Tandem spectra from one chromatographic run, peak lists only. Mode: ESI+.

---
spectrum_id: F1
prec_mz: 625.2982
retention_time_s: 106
mz: [622.029,623.032,540.006,558.015,477.988,393.970,475.992,541.009,455.987,413.976]
intensity: [999,265,131,52,51,33,32,27,25,22]

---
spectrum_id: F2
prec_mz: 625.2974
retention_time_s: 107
mz: [622.029,623.032,540.006,477.989,558.017,393.971,475.993,455.986,541.009,413.977,415.972,331.955]
intensity: [999,257,143,64,55,38,36,35,27,25,22,20]

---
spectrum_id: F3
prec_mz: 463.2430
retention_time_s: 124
mz: [136.075,129.102,240.134,215.140,239.148,181.097,299.136,119.049,343.233,137.074,216.144,256.057,146.094,177.057]
intensity: [999,340,167,136,124,83,55,54,53,52,49,47,44,41]

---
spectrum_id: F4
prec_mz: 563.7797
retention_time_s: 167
mz: [244.129,147.075,245.131,227.100,280.162,70.066,377.216,246.136,308.159,233.131,261.124,504.250,136.073,207.113]
intensity: [999,283,147,91,87,63,63,61,51,51,49,49,46,39]

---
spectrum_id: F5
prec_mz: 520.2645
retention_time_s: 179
mz: [136.076,250.119,215.139,129.101,146.060,233.093,240.133,239.151,181.097,191.080,188.070,292.129,137.078,251.121]
intensity: [999,420,360,321,226,219,190,155,131,107,102,94,91,84]

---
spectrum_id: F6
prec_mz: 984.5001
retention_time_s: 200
mz: [984.497,524.273,838.428,411.191,839.433,437.238,638.308,820.421,739.361,185.089,157.097,800.417,821.415,324.152]
intensity: [999,247,215,135,130,89,84,83,77,73,72,55,48,48]

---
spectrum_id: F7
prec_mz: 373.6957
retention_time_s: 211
mz: [110.071,290.159,86.097,136.076,225.097,308.172,215.022,143.119,179.093,197.011,132.100,111.076,179.000,148.078]
intensity: [999,232,224,224,171,170,162,143,133,105,100,82,80,72]

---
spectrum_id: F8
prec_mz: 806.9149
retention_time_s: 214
mz: [247.103,780.401,779.898,764.892,230.074,765.398,360.188,780.902,133.061,435.156,213.050,407.160,381.248,417.142]
intensity: [999,575,414,338,314,313,262,215,211,204,193,185,178,176]

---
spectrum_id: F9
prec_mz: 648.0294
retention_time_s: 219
mz: [244.129,147.077,226.118,227.102,245.133,524.320,70.066,425.249,354.214,130.051,129.100,504.244,198.124,233.128]
intensity: [999,265,145,109,100,99,88,80,73,71,70,65,64,63]

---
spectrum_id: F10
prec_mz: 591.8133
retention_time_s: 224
mz: [233.129,187.107,261.124,136.074,129.101,424.187,211.143,405.213,183.148,70.067,262.127,495.228,244.130,425.188]
intensity: [999,602,557,465,391,320,223,145,140,135,133,130,118,109]

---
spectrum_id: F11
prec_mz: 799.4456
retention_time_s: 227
mz: [244.129,311.197,234.135,216.122,263.175,293.188,339.192,504.248,524.315,321.180,245.131,354.211,425.250,720.437]
intensity: [999,347,312,310,277,238,225,211,208,187,185,175,161,155]

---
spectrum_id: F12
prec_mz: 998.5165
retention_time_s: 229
mz: [998.517,828.407,454.231,355.162,624.334,829.413,525.267,737.420,226.118,625.340,981.493,738.428,567.316,851.461]
intensity: [999,628,599,566,535,360,335,307,283,248,161,160,145,133]

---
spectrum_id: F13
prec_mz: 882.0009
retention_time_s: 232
mz: [244.129,882.000,426.234,539.319,129.102,504.244,245.131,147.076,408.225,735.439,720.441,524.322,398.240,354.213]
intensity: [999,588,382,348,188,184,178,161,145,142,132,126,121,108]

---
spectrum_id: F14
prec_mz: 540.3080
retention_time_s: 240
mz: [215.139,200.139,155.117,308.196,409.246,391.235,537.303,538.310,312.193,519.306,230.136,183.114,211.144,70.067]
intensity: [999,769,269,252,200,181,156,127,122,118,115,105,104,103]

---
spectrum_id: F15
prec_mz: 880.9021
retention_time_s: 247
mz: [718.341,832.370,605.258,622.231,534.221,690.350,719.346,349.135,235.093,833.369,212.105,331.124,605.211,183.147]
intensity: [999,625,587,457,418,406,398,330,316,277,268,267,259,234]

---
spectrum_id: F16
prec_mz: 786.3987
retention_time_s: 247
mz: [243.109,390.178,640.368,217.133,261.122,245.130,641.372,187.107,543.315,226.083,656.340,132.076,623.321,120.081]
intensity: [999,669,595,542,394,352,287,283,246,241,223,215,215,210]

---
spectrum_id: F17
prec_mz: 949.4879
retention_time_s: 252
mz: [895.457,949.490,896.457,865.447,325.155,640.363,931.479,913.470,866.447,295.143,343.166,897.461,914.471,932.483]
intensity: [999,646,606,402,380,355,319,303,237,184,176,157,156,153]

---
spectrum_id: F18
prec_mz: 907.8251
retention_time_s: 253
mz: [907.822,539.319,426.235,129.102,166.085,735.441,524.317,580.345,629.881,226.119,354.214,398.238,237.124,540.320]
intensity: [999,734,720,379,335,324,320,267,262,254,253,228,227,223]

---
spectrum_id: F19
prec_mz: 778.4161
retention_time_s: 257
mz: [292.129,136.075,421.172,181.096,169.134,778.421,568.334,197.128,568.836,769.439,275.102,293.132,137.078,258.107]
intensity: [999,916,651,491,349,305,273,231,217,191,187,179,151,137]

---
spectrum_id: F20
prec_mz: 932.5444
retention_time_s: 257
mz: [932.541,714.420,452.286,339.202,615.354,601.335,827.499,502.265,715.427,391.195,211.146,616.357,828.510,602.343]
intensity: [999,361,299,290,246,193,192,187,158,147,142,138,102,93]

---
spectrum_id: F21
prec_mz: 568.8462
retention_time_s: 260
mz: [136.077,339.206,405.255,183.151,211.146,502.307,129.103,502.276,387.243,235.147,101.072,197.166,406.257,247.148]
intensity: [999,662,562,354,280,259,258,203,194,179,170,163,145,138]

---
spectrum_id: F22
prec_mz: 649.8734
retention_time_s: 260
mz: [136.077,339.207,235.147,183.151,101.072,231.173,211.147,531.288,314.675,513.276,435.245,263.142,483.263,273.127]
intensity: [999,360,237,216,180,167,157,153,149,135,134,106,93,78]

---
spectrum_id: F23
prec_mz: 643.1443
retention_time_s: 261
mz: [333.067,334.068,183.151,415.241,211.145,468.256,205.102,335.069,86.097,454.235,244.131,318.189,539.320,567.316]
intensity: [999,183,111,60,49,43,40,40,38,35,33,32,31,31]

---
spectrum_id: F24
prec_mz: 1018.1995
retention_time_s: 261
mz: [187.110,261.125,233.131,495.231,424.194,129.103,809.427,623.325,315.206,386.244,883.446,535.276,357.153,243.111]
intensity: [999,970,968,694,690,591,535,519,476,411,400,398,397,353]

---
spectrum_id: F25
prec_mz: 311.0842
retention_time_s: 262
mz: [156.078,108.045,156.013,155.070,311.084,154.063,218.026,173.061,245.104,165.009,92.051,100.993,128.988,146.999]
intensity: [999,455,317,120,118,118,88,84,80,77,77,76,73,71]

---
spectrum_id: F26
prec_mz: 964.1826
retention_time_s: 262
mz: [261.125,187.110,233.131,136.077,623.323,129.104,781.422,809.428,424.190,854.453,780.920,299.143,315.207,883.443]
intensity: [999,949,887,791,691,690,680,657,610,593,572,567,537,508]

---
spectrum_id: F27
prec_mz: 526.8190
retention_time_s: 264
mz: [342.203,404.729,155.082,183.150,390.730,410.251,405.230,467.276,356.200,342.706,211.143,240.160,391.230,127.085]
intensity: [999,732,714,681,659,561,534,408,390,354,337,334,323,309]

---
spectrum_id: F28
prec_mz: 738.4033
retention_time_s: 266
mz: [630.360,231.170,615.353,630.862,500.273,515.280,395.205,615.856,443.732,410.212,500.774,458.737,515.782,572.323]
intensity: [999,955,841,790,727,719,680,610,595,565,551,512,512,498]

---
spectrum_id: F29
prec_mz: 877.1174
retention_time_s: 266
mz: [230.113,337.222,365.219,183.150,231.117,252.137,594.327,155.083,366.222,245.123,609.339,595.327,338.229,217.133]
intensity: [999,181,165,158,134,82,81,79,79,78,74,68,64,63]

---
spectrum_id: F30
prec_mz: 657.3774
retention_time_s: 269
mz: [231.171,395.206,419.217,183.149,500.275,458.738,443.732,410.212,515.280,86.097,395.708,211.144,419.718,500.777]
intensity: [999,907,752,603,558,531,526,521,521,512,483,477,444,442]

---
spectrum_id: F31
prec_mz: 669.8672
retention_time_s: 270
mz: [355.161,587.345,587.843,650.355,608.347,608.846,86.098,226.118,659.363,559.327,454.226,622.028,650.857,619.333]
intensity: [999,930,835,791,745,727,709,599,587,546,510,482,428,391]

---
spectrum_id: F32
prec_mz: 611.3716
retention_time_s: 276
mz: [391.223,439.749,377.224,391.722,231.171,496.291,183.149,440.250,377.725,537.314,496.791,317.689,269.160,86.097]
intensity: [999,696,693,541,483,439,398,371,367,344,339,332,328,276]

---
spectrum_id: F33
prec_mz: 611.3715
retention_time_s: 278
mz: [391.219,377.225,439.748,440.249,391.723,269.160,231.171,183.148,537.314,86.096,496.793,496.292,317.688,211.144]
intensity: [999,804,733,666,607,599,516,426,385,366,348,342,320,309]

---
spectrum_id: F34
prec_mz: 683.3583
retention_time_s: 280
mz: [314.170,217.119,234.124,183.151,211.144,120.081,472.255,329.161,245.185,70.066,359.170,230.140,101.071,377.181]
intensity: [999,770,469,366,355,343,343,336,276,266,264,262,257,229]

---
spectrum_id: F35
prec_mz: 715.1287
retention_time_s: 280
mz: [314.170,217.118,183.149,110.071,211.144,315.176,491.226,586.300,473.217,604.308,296.161,556.289,363.177,251.148]
intensity: [999,689,242,207,183,175,168,150,148,126,112,107,104,97]

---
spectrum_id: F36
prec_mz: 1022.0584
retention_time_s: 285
mz: [913.514,914.013,366.128,914.518,899.010,898.514,441.308,336.121,1022.056,348.119,231.171,338.134,331.093,730.955]
intensity: [999,961,765,634,629,603,556,549,539,506,458,433,379,370]

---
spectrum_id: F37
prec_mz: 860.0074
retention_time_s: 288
mz: [860.008,258.109,169.134,230.114,730.954,731.456,197.129,850.501,851.001,441.309,231.170,240.099,615.874,437.205]
intensity: [999,792,665,631,584,522,491,481,439,367,359,346,343,339]

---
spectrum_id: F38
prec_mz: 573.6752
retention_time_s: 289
mz: [169.135,197.129,230.115,212.102,86.097,240.101,258.109,231.171,195.078,167.082,510.805,120.081,213.086,70.067]
intensity: [999,570,568,468,454,434,409,403,381,329,278,267,234,233]

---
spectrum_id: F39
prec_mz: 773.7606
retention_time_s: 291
mz: [231.171,642.279,385.177,357.183,86.097,355.166,183.150,367.168,327.173,612.264,513.231,483.226,326.173,169.134]
intensity: [999,648,548,493,463,408,399,374,350,302,241,237,217,214]

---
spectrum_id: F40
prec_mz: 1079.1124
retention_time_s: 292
mz: [1052.093,1051.595,642.281,612.270,1052.597,441.310,357.183,385.177,513.237,367.166,643.284,1037.089,355.167,1070.104]
intensity: [999,910,863,656,632,622,549,524,494,493,368,360,348,343]

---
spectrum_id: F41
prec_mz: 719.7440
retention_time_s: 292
mz: [231.171,357.184,385.178,642.281,355.166,612.271,327.172,367.168,86.097,230.140,183.150,513.239,711.399,483.228]
intensity: [999,845,655,569,553,549,541,512,484,470,453,398,382,367]

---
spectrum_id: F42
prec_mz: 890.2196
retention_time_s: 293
mz: [341.184,244.130,342.186,475.227,583.326,120.081,326.174,725.424,227.104,395.231,300.158,147.076,296.162,171.113]
intensity: [999,414,229,106,98,96,92,90,80,74,74,67,65,63]

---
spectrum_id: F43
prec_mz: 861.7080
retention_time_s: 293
mz: [341.184,244.130,342.187,120.081,234.125,245.130,526.273,472.260,147.076,251.152,395.235,296.162,367.232,377.188]
intensity: [999,462,181,152,126,100,79,78,77,72,70,65,62,61]

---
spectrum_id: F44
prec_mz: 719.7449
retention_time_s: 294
mz: [231.172,357.183,367.169,642.281,385.180,327.173,612.270,355.167,86.097,230.141,513.237,375.194,711.398,183.150]
intensity: [999,779,698,677,635,590,524,515,514,509,402,381,369,353]

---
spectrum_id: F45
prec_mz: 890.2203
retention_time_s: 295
mz: [341.184,244.131,342.187,245.118,583.329,120.082,395.231,326.175,526.276,147.077,278.153,527.264,296.161,377.223]
intensity: [999,548,256,200,146,125,94,93,83,73,68,65,64,58]

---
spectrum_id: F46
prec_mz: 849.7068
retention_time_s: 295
mz: [341.184,244.131,365.195,342.187,478.283,120.081,245.132,296.163,278.153,526.275,147.078,251.152,395.235,479.284]
intensity: [999,506,374,187,176,111,108,94,74,74,71,71,66,64]

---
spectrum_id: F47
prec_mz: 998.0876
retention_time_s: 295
mz: [998.087,405.217,534.261,258.111,249.162,441.311,277.157,136.076,843.466,535.264,292.132,211.146,421.176,101.072]
intensity: [999,562,520,403,277,263,193,184,173,153,152,148,148,144]

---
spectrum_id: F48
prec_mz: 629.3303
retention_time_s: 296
mz: [120.081,182.082,86.098,295.169,136.076,165.056,578.271,619.297,248.099,596.279,548.259,212.077,327.143,339.205]
intensity: [999,626,566,517,470,347,321,296,263,249,230,203,183,169]

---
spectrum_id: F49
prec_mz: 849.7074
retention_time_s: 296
mz: [341.185,365.198,244.131,478.279,342.188,120.082,395.234,110.072,245.127,296.163,347.183,278.152,147.078,217.135]
intensity: [999,468,387,208,198,169,104,98,94,86,85,83,68,63]

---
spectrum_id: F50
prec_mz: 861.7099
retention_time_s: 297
mz: [341.185,244.130,342.189,120.082,245.131,234.126,278.152,395.233,147.076,251.154,329.162,377.190,526.268,377.219]
intensity: [999,366,157,130,115,101,83,75,69,64,63,61,60,60]

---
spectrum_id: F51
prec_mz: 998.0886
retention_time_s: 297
mz: [998.087,405.217,534.262,258.111,249.161,441.312,277.157,136.077,292.133,535.266,101.072,197.130,231.173,730.385]
intensity: [999,972,812,587,552,528,462,362,327,291,283,280,270,253]

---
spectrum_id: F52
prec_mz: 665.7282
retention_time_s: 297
mz: [136.076,231.172,249.163,405.219,86.098,258.111,534.260,277.156,169.135,230.115,292.133,197.131,421.173,211.147]
intensity: [999,741,695,561,545,511,432,411,367,311,305,272,259,250]

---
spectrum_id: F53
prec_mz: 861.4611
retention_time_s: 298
mz: [341.184,244.132,342.191,120.082,234.125,395.234,147.077,442.248,488.254,526.278,217.132,251.155,263.139,296.158]
intensity: [999,465,232,203,136,95,90,78,76,76,75,72,71,69]

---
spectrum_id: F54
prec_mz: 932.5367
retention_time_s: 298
mz: [341.186,932.531,688.355,342.186,541.284,339.204,244.132,470.248,801.442,410.244,120.082,263.141,689.360,183.151]
intensity: [999,949,523,483,479,405,384,384,320,299,272,203,194,193]

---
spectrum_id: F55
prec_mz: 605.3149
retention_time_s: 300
mz: [120.082,339.207,410.243,355.100,183.151,327.105,86.098,245.189,345.118,211.146,325.091,337.089,535.228,340.211]
intensity: [999,676,371,315,260,244,238,213,210,199,178,168,140,137]

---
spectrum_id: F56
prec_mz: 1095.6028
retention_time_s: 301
mz: [1095.604,541.289,801.439,339.206,688.362,410.246,914.528,470.250,689.352,341.185,670.401,542.294,557.318,802.439]
intensity: [999,476,318,308,289,256,254,224,186,185,179,167,160,157]

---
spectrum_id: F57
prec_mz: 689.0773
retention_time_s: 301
mz: [156.140,604.305,319.205,475.261,347.201,157.145,86.098,605.312,231.171,476.263,183.150,348.206,258.110,70.067]
intensity: [999,316,211,202,173,145,127,121,109,103,88,75,65,62]

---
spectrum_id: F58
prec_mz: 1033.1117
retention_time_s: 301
mz: [156.140,604.305,441.314,136.078,1033.110,475.262,347.199,730.962,341.187,169.135,319.207,421.179,258.112,197.131]
intensity: [999,897,697,576,559,537,495,458,443,442,427,422,404,389]

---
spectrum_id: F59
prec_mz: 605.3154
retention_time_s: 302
mz: [120.082,339.207,410.245,355.100,327.103,86.098,325.091,183.152,245.190,345.116,340.212,211.147,356.162,373.110]
intensity: [999,652,480,406,280,261,247,246,218,215,206,172,170,151]

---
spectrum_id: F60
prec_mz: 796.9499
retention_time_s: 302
mz: [292.132,205.101,188.074,420.192,183.151,743.420,402.185,586.306,473.220,211.147,86.098,169.134,242.155,437.210]
intensity: [999,506,461,385,351,349,330,312,281,270,268,250,247,220]

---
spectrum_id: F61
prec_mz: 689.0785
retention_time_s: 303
mz: [120.082,339.208,295.170,410.247,86.098,355.101,183.152,182.084,557.315,211.147,327.105,345.116,356.161,411.252]
intensity: [999,826,599,590,462,365,337,326,260,234,223,220,210,204]

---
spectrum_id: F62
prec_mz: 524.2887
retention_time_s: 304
mz: [339.208,183.152,120.082,171.079,219.083,410.246,211.146,86.098,340.209,344.133,200.105,132.104,247.079,245.189]
intensity: [999,769,743,660,547,472,470,287,251,220,203,197,186,169]

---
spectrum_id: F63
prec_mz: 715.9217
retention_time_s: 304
mz: [365.199,478.285,292.135,188.074,688.424,205.101,393.242,211.146,479.288,366.201,689.426,347.187,110.073,242.152]
intensity: [999,679,629,532,502,488,319,292,260,257,183,171,158,158]

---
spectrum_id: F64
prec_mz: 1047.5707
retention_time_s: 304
mz: [339.208,656.315,803.385,410.249,1047.576,916.473,344.133,801.492,804.391,211.146,557.313,657.318,585.278,917.472]
intensity: [999,766,673,503,478,453,378,362,323,322,309,304,289,256]

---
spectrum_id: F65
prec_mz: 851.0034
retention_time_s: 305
mz: [437.210,169.135,231.173,338.139,409.214,441.314,550.295,438.213,211.147,183.152,324.232,607.318,630.848,551.297]
intensity: [999,508,488,486,458,380,353,256,243,236,182,181,173,144]

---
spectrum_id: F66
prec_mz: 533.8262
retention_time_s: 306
mz: [188.073,211.147,183.152,159.094,205.101,292.134,324.234,421.283,146.064,212.149,452.292,189.077,308.201,341.260]
intensity: [999,667,512,395,244,194,194,193,170,127,121,105,104,101]

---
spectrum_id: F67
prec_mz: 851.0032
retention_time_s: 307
mz: [437.210,169.136,409.215,338.140,231.174,211.147,441.314,550.296,183.152,438.213,324.233,197.131,607.318,86.098]
intensity: [999,707,630,609,491,358,344,332,296,240,169,156,155,148]

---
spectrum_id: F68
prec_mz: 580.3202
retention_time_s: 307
mz: [169.136,424.215,86.098,167.086,195.080,500.294,457.736,429.714,507.274,70.068,358.207,478.239,424.889,231.174]
intensity: [999,765,639,391,387,377,350,338,329,326,321,298,297,292]

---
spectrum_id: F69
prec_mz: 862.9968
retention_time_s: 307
mz: [862.997,437.210,338.139,169.136,409.215,231.174,441.314,550.295,211.147,183.151,438.213,86.098,812.960,812.457]
intensity: [999,596,428,402,385,311,211,204,189,157,148,109,101,101]

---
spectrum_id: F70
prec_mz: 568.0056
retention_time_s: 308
mz: [169.135,338.140,70.067,409.216,197.132,510.810,437.209,86.097,388.749,404.732,167.082,511.315,118.089,213.089]
intensity: [999,300,221,201,180,177,170,161,145,142,116,116,115,115]

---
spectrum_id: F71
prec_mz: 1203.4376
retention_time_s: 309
mz: [730.962,1151.709,441.314,231.174,1152.715,731.465,539.327,197.131,1094.689,169.136,1117.279,136.078,731.968,615.881]
intensity: [999,987,867,779,618,596,563,547,546,509,495,471,444,443]

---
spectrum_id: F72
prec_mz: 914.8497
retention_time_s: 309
mz: [475.230,583.331,653.371,227.106,340.167,453.251,326.175,455.270,654.374,638.359,584.334,226.122,342.187,314.180]
intensity: [999,973,942,741,647,632,581,488,440,434,375,346,326,319]

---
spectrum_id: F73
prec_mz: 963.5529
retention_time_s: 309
mz: [136.077,169.136,292.133,231.174,120.082,197.131,258.112,852.810,86.098,421.177,183.152,426.240,730.961,539.328]
intensity: [999,720,597,594,550,531,524,433,404,382,369,363,359,352]

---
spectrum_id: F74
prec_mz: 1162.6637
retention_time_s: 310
mz: [441.313,1151.707,730.965,321.186,197.130,136.077,120.082,169.136,731.467,339.196,311.200,292.133,1094.684,231.173]
intensity: [999,966,854,843,762,722,649,626,607,589,561,534,530,507]

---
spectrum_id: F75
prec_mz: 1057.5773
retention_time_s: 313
mz: [583.331,245.117,638.359,227.105,475.229,342.189,455.271,341.185,197.130,584.333,340.166,1032.616,326.175,296.201]
intensity: [999,893,604,499,473,463,401,400,379,344,312,302,296,287]

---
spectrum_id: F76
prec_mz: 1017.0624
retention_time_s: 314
mz: [583.331,475.229,227.105,201.126,300.196,638.359,326.176,584.332,342.186,455.269,296.200,197.130,173.130,120.082]
intensity: [999,873,695,612,591,483,421,397,361,356,308,305,302,300]

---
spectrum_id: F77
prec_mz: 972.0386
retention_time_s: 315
mz: [136.077,197.131,120.082,279.136,297.148,269.153,231.173,169.135,211.146,441.312,730.963,258.111,183.152,421.177]
intensity: [999,884,864,741,729,705,696,679,573,572,570,545,509,501]

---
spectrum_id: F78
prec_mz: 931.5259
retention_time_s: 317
mz: [231.173,649.329,136.077,143.119,649.832,233.131,169.135,779.410,120.082,722.866,613.809,261.127,292.133,197.130]
intensity: [999,944,758,703,701,678,639,557,549,521,504,492,487,471]

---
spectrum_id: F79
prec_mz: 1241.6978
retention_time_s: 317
mz: [864.460,730.960,1151.707,441.313,864.961,1131.586,807.916,649.328,734.385,1131.088,1152.706,731.463,808.418,649.832]
intensity: [999,937,886,860,810,802,774,767,759,715,686,681,647,641]

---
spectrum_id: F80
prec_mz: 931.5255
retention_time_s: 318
mz: [120.082,169.135,136.077,231.173,649.328,86.098,197.131,233.131,143.119,183.151,649.830,261.127,211.147,70.066]
intensity: [999,903,853,776,764,613,579,548,496,488,429,428,415,379]

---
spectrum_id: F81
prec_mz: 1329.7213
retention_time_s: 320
mz: [475.228,583.329,1057.546,730.961,1151.704,731.462,441.313,1032.619,326.174,231.173,1152.710,197.130,638.357,476.232]
intensity: [999,774,594,494,490,450,424,399,360,326,311,298,295,282]

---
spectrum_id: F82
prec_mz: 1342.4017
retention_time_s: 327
mz: [475.224,583.328,1057.546,227.104,326.175,1032.616,1058.551,638.352,476.226,584.330,300.194,342.183,340.160,455.266]
intensity: [999,625,358,317,295,253,250,246,223,175,138,130,124,121]

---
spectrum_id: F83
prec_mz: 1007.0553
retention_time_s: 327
mz: [475.227,583.327,340.164,227.104,300.194,326.173,120.082,638.357,476.229,453.248,933.547,169.134,584.331,201.126]
intensity: [999,856,735,659,516,504,481,438,427,412,368,360,349,340]

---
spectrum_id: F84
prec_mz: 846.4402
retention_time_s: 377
mz: [437.194,119.085,415.211,135.080,438.197,281.138,416.216,120.088,282.140,129.053,136.086]
intensity: [999,381,357,190,113,110,104,64,31,22,20]

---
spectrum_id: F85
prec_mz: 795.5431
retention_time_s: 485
mz: [795.544,184.075]
intensity: [999,44]

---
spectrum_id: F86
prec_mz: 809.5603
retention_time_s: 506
mz: [809.558,184.071]
intensity: [999,107]

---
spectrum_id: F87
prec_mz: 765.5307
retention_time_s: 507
mz: [765.531,184.073,365.106]
intensity: [999,111,24]

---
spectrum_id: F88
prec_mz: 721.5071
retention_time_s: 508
mz: [721.509,184.072]
intensity: [999,29]

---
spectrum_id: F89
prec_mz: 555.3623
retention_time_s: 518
mz: [555.362,553.248,133.086,221.138,144.075]
intensity: [999,83,60,56,54]

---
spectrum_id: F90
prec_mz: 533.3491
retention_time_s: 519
mz: [533.349,133.087]
intensity: [999,100]

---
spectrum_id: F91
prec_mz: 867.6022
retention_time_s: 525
mz: [867.603]
intensity: [999]

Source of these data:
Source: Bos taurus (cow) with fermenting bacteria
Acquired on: maXis
Method: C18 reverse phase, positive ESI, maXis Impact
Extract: ethanol-water (19:1)
Brand: Kroger
Material: yogurt
Dataset: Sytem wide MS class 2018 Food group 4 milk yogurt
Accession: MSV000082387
